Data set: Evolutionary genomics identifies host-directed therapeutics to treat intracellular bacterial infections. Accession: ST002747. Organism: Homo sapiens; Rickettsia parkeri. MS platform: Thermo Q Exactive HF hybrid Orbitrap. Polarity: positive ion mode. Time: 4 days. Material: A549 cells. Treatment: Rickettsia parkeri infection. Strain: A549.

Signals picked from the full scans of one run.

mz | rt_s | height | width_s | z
759.6537 | 311 | 9.1e6 | 5 | -
1500.1345 | 311 | 6.0e6 | 2 | -
1574.1438 | 311 | 3.0e6 | 4 | -
859.6903 | 311 | 2.5e6 | 3 | -
549.4873 | 312 | 4.1e6 | 5 | 1
918.6072 | 312 | 2.7e6 | 5 | -
1423.0667 | 312 | 2.1e6 | 5 | -
777.5478 | 312 | 1.7e6 | 3 | -
454.4615 | 312 | 1.4e6 | 4 | -
1572.1186 | 312 | 2.5e6 | 5 | -
724.5267 | 312 | 5.1e6 | 3 | 1
702.5420 | 312 | 2.4e6 | 3 | -
1575.1374 | 312 | 1.9e6 | 9 | -
710.5124 | 313 | 5.5e6 | 4 | 1
781.5933 | 313 | 2.4e6 | 5 | -
1479.1259 | 313 | 6.3e6 | 5 | -
1476.1088 | 313 | 5.8e6 | 2 | -
1573.1234 | 313 | 2.4e6 | 2 | -
842.6326 | 313 | 2.1e6 | 4 | -
788.5953 | 314 | 4.0e6 | 11 | -
1430.0275 | 314 | 3.1e6 | 2 | 1
759.7510 | 314 | 2.6e6 | 4 | -
1533.1094 | 314 | 2.3e6 | 4 | -
1472.0689 | 314 | 4.7e6 | 2 | 1
599.5031 | 314 | 2.7e6 | 4 | -
785.8316 | 314 | 2.5e6 | 3 | -
913.5793 | 314 | 2.4e6 | 3 | -
1555.1535 | 314 | 2.2e6 | 7 | -
731.5771 | 314 | 5.4e6 | 6 | -
1480.0378 | 314 | 3.3e6 | 4 | 1
1529.0571 | 314 | 2.5e6 | 2 | -
808.5399 | 314 | 1.8e6 | 2 | -
1466.1082 | 314 | 1.6e6 | 2 | -
800.5418 | 314 | 1.3e6 | 3 | -
784.9827 | 315 | 3.0e6 | 4 | -
1592.1617 | 315 | 2.0e6 | 6 | 1
1539.1561 | 315 | 1.6e6 | 2 | -
1576.1688 | 315 | 7.5e6 | 4 | 1
1456.0366 | 315 | 5.2e6 | 7 | 1
806.5669 | 315 | 1.9e6 | 6 | -
1579.1806 | 315 | 1.8e6 | 2 | -
1453.1103 | 315 | 1.8e6 | 2 | -
1550.1513 | 316 | 9.9e6 | 4 | -
575.5034 | 316 | 5.0e6 | 11 | 1
1507.0571 | 316 | 2.7e6 | 2 | -
1433.0450 | 316 | 2.7e6 | 3 | -
784.9937 | 316 | 2.0e6 | 5 | -
863.5644 | 316 | 7.5e6 | 5 | -
1508.1387 | 316 | 3.8e6 | 1 | -
1509.1143 | 316 | 2.5e6 | 2 | -
736.5272 | 316 | 3.1e6 | 9 | -
1579.0781 | 316 | 2.7e6 | 3 | -
1406.0265 | 316 | 2.4e6 | 7 | 1
1424.1029 | 316 | 2.1e6 | 4 | 1
704.5572 | 317 | 7.6e6 | 4 | -
1482.0603 | 317 | 5.6e6 | 6 | -
757.5933 | 317 | 1.9e6 | 4 | -
1511.1714 | 317 | 8.3e6 | 4 | 1
882.5970 | 317 | 5.7e6 | 4 | -
1384.1124 | 317 | 5.6e6 | 4 | 1
864.5683 | 317 | 4.8e6 | 4 | -
1432.1027 | 317 | 2.5e6 | 2 | 1
1382.0579 | 317 | 2.0e6 | 2 | -
1447.1722 | 317 | 1.6e6 | 2 | -
1408.1123 | 318 | 8.4e6 | 4 | 1
769.5482 | 318 | 6.0e6 | 6 | -
1469.1537 | 318 | 2.7e6 | 4 | 1
1554.0646 | 318 | 2.0e6 | 2 | -
731.6086 | 318 | 1.7e6 | 3 | -
1520.1527 | 318 | 1.5e6 | 2 | -
692.2313 | 318 | 1.5e6 | 2 | -
1537.1902 | 318 | 5.1e6 | 6 | 1
1458.1205 | 318 | 7.3e6 | 4 | 1
1439.1237 | 318 | 7.2e6 | 4 | -
1463.1223 | 318 | 5.9e6 | 6 | -
1445.1647 | 318 | 4.8e6 | 3 | 1
625.5192 | 318 | 3.9e6 | 5 | 1
1580.0787 | 318 | 3.6e6 | 4 | -
1521.1792 | 318 | 1.8e6 | 3 | -
1513.1168 | 319 | 6.1e6 | 3 | -
1499.1779 | 319 | 4.5e6 | 3 | -
631.5569 | 319 | 2.1e6 | 5 | -
1410.1188 | 319 | 4.4e6 | 5 | 1
764.5330 | 319 | 1.2e6 | 3 | -
1514.1512 | 320 | 3.9e6 | 3 | -
1526.1478 | 320 | 9.9e6 | 13 | -
1514.0564 | 320 | 7.4e6 | 4 | 1
838.5589 | 320 | 7.2e6 | 4 | 1
1535.1180 | 320 | 3.7e6 | 6 | -
1494.0823 | 320 | 6.3e6 | 3 | 1
1571.1704 | 320 | 1.9e6 | 5 | -
758.9487 | 320 | 1.6e6 | 3 | -
755.5797 | 320 | 1.4e6 | 4 | -
1465.1450 | 321 | 5.8e6 | 6 | -
1496.0421 | 321 | 5.4e6 | 3 | -
354.2852 | 321 | 1.4e6 | 2 | -
1497.0476 | 321 | 8.4e6 | 3 | 1
1506.0896 | 321 | 7.9e6 | 3 | 1
301.7876 | 321 | 5.7e6 | 4 | -
1559.1266 | 321 | 2.8e6 | 5 | 1
1456.0683 | 321 | 2.6e6 | 4 | 1
607.5088 | 321 | 2.3e6 | 5 | -
508.2822 | 321 | 8.9e5 | 4 | -
1532.0984 | 322 | 9.1e6 | 3 | 1
1464.0345 | 322 | 7.2e6 | 3 | 1
1509.1150 | 322 | 3.2e6 | 6 | -
1520.1053 | 322 | 2.3e6 | 3 | 1
804.5888 | 322 | 1.8e6 | 3 | -
1563.0802 | 322 | 1.7e6 | 4 | -
1541.1059 | 322 | 1.6e6 | 3 | -
1446.0306 | 322 | 3.4e6 | 2 | 1
557.4927 | 322 | 1.7e6 | 3 | -
1415.0361 | 322 | 1.6e6 | 3 | -
1482.0843 | 323 | 5.2e6 | 4 | 1
1416.0791 | 323 | 4.9e6 | 2 | 1
823.6040 | 323 | 3.2e6 | 15 | -
728.5223 | 323 | 2.7e6 | 6 | -
740.5565 | 323 | 2.2e6 | 6 | -
785.6718 | 323 | 2.2e6 | 3 | -
1432.1086 | 323 | 6.1e6 | 3 | 1
1556.1665 | 323 | 5.8e6 | 7 | 1
1489.1461 | 323 | 5.8e6 | 6 | -
718.9209 | 323 | 3.0e6 | 3 | 1
1527.1564 | 323 | 8.1e6 | 13 | -
1510.1568 | 323 | 7.9e6 | 5 | -
718.2101 | 323 | 2.2e6 | 2 | -
702.5884 | 323 | 1.2e6 | 2 | -
719.6714 | 324 | 2.4e6 | 3 | -
1565.1716 | 324 | 1.2e6 | 2 | -
1484.1418 | 324 | 9.7e6 | 3 | 1
775.5936 | 324 | 6.1e6 | 7 | -
709.5392 | 324 | 2.0e6 | 4 | -
1460.1416 | 325 | 7.8e6 | 5 | -
524.5042 | 325 | 2.2e6 | 3 | -
915.5952 | 325 | 1.8e6 | 5 | -
767.3689 | 325 | 1.4e6 | 3 | -
1581.1861 | 325 | 1.3e6 | 3 | -
769.7973 | 325 | 1.2e6 | 3 | -
301.7944 | 325 | 7.8e6 | 5 | -
1578.1813 | 325 | 5.0e6 | 10 | 1
802.5587 | 325 | 2.8e6 | 10 | -
1536.1748 | 325 | 9.1e6 | 4 | 1
1540.1741 | 325 | 5.2e6 | 6 | 1
1515.1604 | 325 | 4.1e6 | 4 | -
749.5790 | 325 | 3.2e6 | 3 | -
892.5891 | 325 | 2.7e6 | 5 | -
226.6540 | 325 | 2.7e6 | 5 | -
1532.1514 | 325 | 2.0e6 | 3 | -
824.6068 | 325 | 1.9e6 | 4 | -
226.9044 | 325 | 1.6e6 | 4 | -
226.8985 | 325 | 1.5e6 | 4 | -
506.4929 | 325 | 1.4e6 | 3 | -
704.5576 | 326 | 8.4e6 | 5 | -
822.6001 | 326 | 6.2e6 | 10 | -
990.7005 | 326 | 2.6e6 | 3 | -
226.6472 | 326 | 2.5e6 | 5 | -
886.6337 | 326 | 2.4e6 | 3 | -
768.9685 | 326 | 1.7e6 | 3 | -
1538.1866 | 327 | 5.5e6 | 8 | -
1562.1864 | 327 | 3.6e6 | 4 | 1
806.6049 | 327 | 3.0e6 | 5 | -
768.1967 | 327 | 1.4e6 | 3 | 3
301.7888 | 328 | 6.0e6 | 3 | -
754.5746 | 328 | 1.0e7 | 4 | 1
976.6843 | 328 | 1.7e6 | 3 | -
805.6804 | 328 | 1.5e6 | 3 | -
664.5282 | 328 | 1.5e6 | 3 | -
718.2434 | 328 | 3.8e6 | 4 | -
717.4641 | 328 | 3.3e6 | 4 | -
655.5663 | 328 | 2.5e6 | 6 | -
520.5092 | 328 | 1.6e6 | 14 | -
805.5925 | 328 | 1.4e6 | 2 | -
1461.1434 | 329 | 7.3e6 | 4 | -
719.6724 | 329 | 5.3e6 | 4 | -
719.9228 | 329 | 2.5e6 | 5 | -
1566.1855 | 329 | 1.8e6 | 4 | 1
1539.1922 | 329 | 6.2e6 | 5 | -
1492.1603 | 329 | 4.3e6 | 4 | -
1392.0791 | 330 | 4.8e6 | 3 | 1
692.5231 | 330 | 3.5e6 | 7 | 1
740.5565 | 330 | 3.1e6 | 3 | -
720.6562 | 330 | 2.7e6 | 3 | -
711.5667 | 330 | 2.1e6 | 3 | -
777.5604 | 330 | 3.5e6 | 3 | -
1580.1899 | 330 | 3.0e6 | 10 | -
894.6062 | 330 | 2.2e6 | 3 | -
1497.1081 | 331 | 3.1e6 | 3 | -
788.5970 | 331 | 2.0e6 | 3 | -
1491.0608 | 331 | 1.9e6 | 2 | -
862.6217 | 331 | 1.4e6 | 5 | -
704.5222 | 331 | 7.2e6 | 4 | 1
1569.1660 | 331 | 4.5e6 | 4 | -
724.8798 | 331 | 1.8e6 | 2 | -
746.5125 | 331 | 1.6e6 | 3 | -
1449.1485 | 331 | 1.5e6 | 2 | -
583.5079 | 332 | 9.6e6 | 5 | 1
1489.1772 | 332 | 9.1e6 | 4 | -
780.5893 | 332 | 8.3e6 | 5 | 1
1398.0343 | 332 | 6.2e6 | 3 | 1
705.5621 | 332 | 5.0e6 | 5 | -
1466.0615 | 332 | 4.1e6 | 4 | 1
793.5556 | 332 | 3.8e6 | 9 | -
361.2734 | 332 | 3.2e6 | 5 | -
816.5657 | 332 | 2.4e6 | 3 | -
364.2608 | 332 | 1.7e6 | 3 | -
1418.0902 | 332 | 1.4e6 | 2 | -
840.5757 | 332 | 6.2e6 | 6 | 1
825.6460 | 332 | 2.4e6 | 4 | 1
1538.0778 | 332 | 2.2e6 | 3 | 1
1568.1646 | 332 | 3.9e6 | 5 | -
502.2925 | 332 | 1.6e6 | 4 | -
818.6053 | 333 | 8.4e6 | 5 | -
1534.1189 | 333 | 8.2e6 | 4 | 1
1555.1886 | 333 | 6.1e6 | 5 | -
1408.0745 | 333 | 3.9e6 | 3 | 1
484.2818 | 333 | 3.0e6 | 5 | -
1194.8184 | 333 | 2.5e6 | 3 | -
1424.0444 | 333 | 2.1e6 | 4 | 1
806.6061 | 333 | 1.9e6 | 3 | -
1559.1216 | 333 | 1.8e6 | 3 | -
1492.1019 | 333 | 1.6e6 | 3 | -
706.5303 | 333 | 1.4e6 | 2 | -
1526.1445 | 333 | 2.4e6 | 4 | 1
762.5477 | 333 | 2.4e6 | 2 | -
865.5811 | 334 | 3.4e6 | 5 | -
1561.1396 | 334 | 3.2e6 | 4 | -
729.0407 | 334 | 1.8e6 | 2 | -
821.6745 | 334 | 1.8e6 | 4 | -
1537.1330 | 334 | 1.7e6 | 4 | -
754.5387 | 335 | 9.2e6 | 5 | 1
735.6963 | 335 | 4.1e6 | 3 | -
733.4232 | 335 | 2.9e6 | 3 | -
1533.1745 | 335 | 2.4e6 | 8 | -
735.9382 | 335 | 2.3e6 | 3 | -
718.5398 | 335 | 2.1e6 | 3 | -
702.5339 | 335 | 1.9e6 | 3 | -
730.5383 | 335 | 6.5e6 | 4 | 1
866.5840 | 335 | 3.5e6 | 4 | -
1488.1078 | 335 | 3.0e6 | 2 | -
835.6895 | 335 | 2.5e6 | 3 | -
734.2664 | 335 | 1.5e6 | 3 | -
373.5305 | 335 | 1.4e6 | 2 | -
844.6228 | 335 | 3.2e6 | 3 | -
1500.0797 | 335 | 2.8e6 | 2 | 1
780.5537 | 335 | 2.2e6 | 4 | -
1573.1882 | 336 | 2.7e6 | 3 | -
782.6047 | 336 | 7.4e6 | 4 | 1
759.3782 | 336 | 7.3e6 | 6 | 1
1466.1505 | 336 | 3.0e6 | 3 | 1
1492.1508 | 336 | 2.3e6 | 3 | -
1434.0884 | 337 | 4.3e6 | 5 | 1
766.4770 | 337 | 4.1e6 | 7 | -
754.7606 | 337 | 3.6e6 | 6 | -
861.7062 | 337 | 3.2e6 | 6 | 1
1559.1817 | 337 | 1.8e6 | 6 | -
761.7741 | 337 | 8.6e6 | 3 | 1
760.9197 | 337 | 3.9e6 | 5 | -
606.5539 | 337 | 2.7e6 | 13 | -
782.5670 | 337 | 2.6e6 | 9 | -
380.2836 | 338 | 3.4e6 | 5 | -
380.2983 | 338 | 3.0e6 | 5 | -
847.6883 | 338 | 3.0e6 | 9 | 1
380.0475 | 338 | 2.8e6 | 6 | 2
757.6236 | 338 | 2.5e6 | 5 | -
760.1796 | 338 | 4.8e6 | 3 | -
380.0329 | 339 | 3.7e6 | 5 | 2
758.3566 | 339 | 1.5e6 | 4 | -
301.7968 | 339 | 9.5e6 | 3 | -
766.5162 | 339 | 2.6e6 | 6 | -
754.7225 | 339 | 2.5e6 | 7 | -
760.9540 | 340 | 7.5e6 | 3 | 1
1553.1441 | 340 | 5.9e6 | 6 | -
760.2591 | 340 | 3.9e6 | 3 | -
1462.1111 | 341 | 4.0e6 | 5 | -
1460.1058 | 341 | 6.7e6 | 5 | -
1492.1661 | 341 | 2.8e6 | 6 | -
386.7889 | 341 | 1.9e6 | 4 | -
1570.1777 | 341 | 7.9e6 | 3 | 1
1547.0617 | 341 | 2.4e6 | 4 | -
386.5381 | 341 | 1.8e6 | 5 | -
386.8014 | 341 | 1.8e6 | 3 | -
386.5500 | 342 | 1.6e6 | 2 | -
1472.1057 | 342 | 2.4e6 | 3 | -
1576.1493 | 343 | 9.6e6 | 6 | 1
1487.1247 | 343 | 7.4e6 | 9 | -
787.8551 | 343 | 6.1e6 | 3 | -
804.5738 | 343 | 5.6e6 | 5 | -
788.0249 | 343 | 3.4e6 | 7 | -
1580.1956 | 343 | 3.1e6 | 4 | -
731.5420 | 343 | 2.5e6 | 3 | -
786.9610 | 343 | 2.2e6 | 3 | -
786.1972 | 343 | 8.1e6 | 7 | 3
846.6364 | 343 | 7.4e6 | 4 | 1
787.7136 | 343 | 3.5e6 | 3 | -
393.2926 | 343 | 2.0e6 | 4 | -
605.5501 | 343 | 6.5e6 | 14 | -
1518.1841 | 343 | 6.1e6 | 4 | 1
787.4949 | 343 | 3.5e6 | 4 | -
1498.1221 | 343 | 3.4e6 | 4 | 1
882.6064 | 343 | 2.7e6 | 3 | -
393.0420 | 343 | 1.6e6 | 5 | -
393.3057 | 343 | 1.6e6 | 3 | -
393.0543 | 343 | 1.3e6 | 3 | -
787.5353 | 344 | 8.6e6 | 6 | -
786.2158 | 344 | 7.8e6 | 3 | 1
805.5776 | 344 | 2.7e6 | 5 | -
676.5266 | 344 | 1.8e6 | 6 | -
788.9804 | 344 | 1.6e6 | 4 | -
824.6145 | 344 | 9.0e6 | 12 | -
808.5821 | 344 | 4.0e6 | 10 | 1
1559.2064 | 344 | 3.4e6 | 4 | -
786.9493 | 344 | 3.0e6 | 3 | -
780.4750 | 344 | 2.8e6 | 5 | -
792.8002 | 344 | 1.9e6 | 4 | -
301.7855 | 345 | 4.3e6 | 8 | -
1563.1559 | 345 | 3.9e6 | 8 | -
757.5931 | 345 | 3.5e6 | 13 | -
887.7221 | 345 | 3.4e6 | 6 | 1
786.1757 | 345 | 2.4e6 | 3 | -
1506.1708 | 345 | 1.7e6 | 2 | -
1524.1376 | 345 | 5.2e6 | 2 | 1
702.5409 | 345 | 4.4e6 | 6 | -
1539.1521 | 345 | 4.2e6 | 9 | -
873.7043 | 345 | 3.4e6 | 7 | 1
782.6060 | 346 | 9.1e6 | 9 | 1
301.7938 | 346 | 7.6e6 | 4 | -
733.6251 | 346 | 6.5e6 | 5 | -
1583.2171 | 346 | 6.2e6 | 6 | -
787.8491 | 346 | 3.4e6 | 5 | -
814.5592 | 346 | 1.9e6 | 9 | -
1534.1809 | 346 | 7.5e6 | 5 | 1
1510.1162 | 346 | 5.6e6 | 5 | 1
1544.1935 | 346 | 4.4e6 | 12 | -
787.0226 | 346 | 3.3e6 | 4 | -
756.5540 | 346 | 2.4e6 | 15 | -
743.5768 | 346 | 1.7e6 | 7 | -
1508.1639 | 347 | 2.5e6 | 4 | -
1541.0954 | 347 | 2.4e6 | 4 | -
1518.0867 | 347 | 2.2e6 | 4 | -
795.5726 | 347 | 2.0e6 | 5 | -
631.5654 | 347 | 6.4e6 | 5 | -
734.6268 | 347 | 3.9e6 | 4 | 1
703.5453 | 347 | 2.3e6 | 5 | -
609.5246 | 347 | 1.1e6 | 3 | -
1562.1517 | 348 | 4.2e6 | 5 | -
802.5738 | 348 | 3.6e6 | 4 | 1
808.6218 | 348 | 3.3e6 | 9 | -
840.5743 | 348 | 2.1e6 | 6 | -
1460.1037 | 348 | 1.6e6 | 3 | -
1580.1972 | 348 | 6.5e6 | 4 | 1
1545.2018 | 348 | 3.7e6 | 4 | -
354.2848 | 348 | 1.9e6 | 7 | -
757.6248 | 348 | 1.9e6 | 2 | -
799.6361 | 348 | 1.7e6 | 2 | -
777.5628 | 348 | 9.2e6 | 9 | -
891.5966 | 348 | 4.4e6 | 5 | 1
632.5692 | 348 | 3.2e6 | 5 | -
844.6539 | 348 | 2.6e6 | 10 | -
1477.0803 | 348 | 1.3e6 | 2 | -
1468.0720 | 349 | 4.8e6 | 3 | 1
728.6042 | 349 | 1.6e6 | 4 | -
736.5758 | 349 | 1.4e6 | 4 | -
301.7973 | 349 | 7.4e6 | 3 | -
809.6555 | 349 | 6.1e6 | 9 | 1
888.6471 | 349 | 5.3e6 | 4 | 1
1489.1361 | 349 | 2.2e6 | 4 | -
1513.1391 | 350 | 6.9e6 | 6 | 1
1560.1998 | 350 | 6.8e6 | 5 | 1
1478.1174 | 350 | 6.5e6 | 6 | 1
1508.0824 | 350 | 4.0e6 | 4 | 1
1587.2102 | 350 | 2.2e6 | 4 | -
1444.0731 | 350 | 6.7e6 | 4 | 1
582.5095 | 350 | 5.3e6 | 5 | -
778.5658 | 350 | 3.5e6 | 9 | -
482.4937 | 350 | 2.4e6 | 5 | -
843.5939 | 350 | 2.1e6 | 4 | -
1542.1811 | 350 | 1.9e6 | 3 | -
733.5575 | 350 | 1.7e6 | 13 | -
718.1878 | 350 | 1.3e6 | 3 | -
688.5273 | 350 | 7.9e6 | 4 | 1
786.6864 | 350 | 6.0e6 | 3 | -
1533.1721 | 350 | 3.3e6 | 5 | -
1535.1012 | 350 | 2.2e6 | 9 | -
805.6434 | 350 | 1.9e6 | 4 | -
348.2017 | 350 | 1.6e6 | 3 | -
777.6094 | 351 | 4.5e6 | 11 | -
850.6312 | 351 | 2.3e6 | 10 | -
564.5350 | 351 | 2.2e6 | 4 | -
819.6544 | 351 | 1.9e6 | 3 | -
757.5576 | 351 | 1.4e6 | 7 | -
1462.0844 | 351 | 9.0e6 | 4 | 1
578.5226 | 351 | 6.5e6 | 4 | 1
1494.0820 | 351 | 4.2e6 | 5 | -
1492.1448 | 351 | 4.1e6 | 5 | 1
1456.0710 | 351 | 2.4e6 | 2 | 1
745.6227 | 351 | 1.7e6 | 4 | -
1501.1361 | 351 | 1.2e6 | 4 | -
1588.2069 | 351 | 1.0e6 | 3 | -
301.7886 | 352 | 5.1e6 | 4 | -
825.6187 | 352 | 4.6e6 | 7 | 1
